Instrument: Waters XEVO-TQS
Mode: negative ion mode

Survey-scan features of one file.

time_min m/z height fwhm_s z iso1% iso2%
3.29 215.106 1.5e7 84 - - -
3.29 212.353 1.0e7 95 - - -
3.29 223.941 6.1e6 18 - - -
3.29 215.234 5.6e6 40 - - -
3.29 312.350 5.3e6 66 - - -
3.29 312.286 5.3e6 63 - - -
3.29 205.247 5.0e6 95 - - -
3.29 312.414 4.6e6 71 - - -
3.29 314.782 4.4e6 37 - - -
3.34 214.786 2.0e7 121 - - -
3.34 214.978 2.0e7 111 - - -
3.34 214.914 2.0e7 124 - - -
3.34 212.929 1.9e7 87 - - -
3.34 212.737 1.8e7 82 - - -
3.34 212.865 1.7e7 87 - - -
3.34 212.673 1.6e7 116 - - -
3.34 215.042 1.6e7 69 - - -
3.34 212.609 1.5e7 87 - - -
3.34 213.057 1.5e7 82 - - -
3.34 213.121 1.1e7 103 - - -
3.34 223.557 7.1e6 18 - - -
3.38 225.989 4.8e6 21 - - -
3.38 301.531 4.4e6 55 - - -
3.43 116.512 8.0e6 142 - - -
3.47 114.976 2.4e7 121 - - -
3.47 115.168 2.0e7 124 - - -
3.47 114.400 8.9e6 248 - - -
3.47 312.798 5.6e6 47 - - -
3.47 312.606 5.2e6 82 - - -
3.47 312.542 5.2e6 55 - - -
3.51 114.912 2.5e7 124 - - -
3.51 114.720 2.4e7 126 - - -
3.51 114.528 1.8e7 282 - - -
3.51 114.464 1.6e7 126 - - -
3.51 115.296 7.7e6 235 - - -
3.51 207.616 5.4e6 79 - - -
3.51 207.552 4.9e6 95 - - -
3.56 205.887 2.4e7 111 - - -
3.56 203.646 2.3e7 103 - - -
3.56 203.838 2.2e7 195 - - -
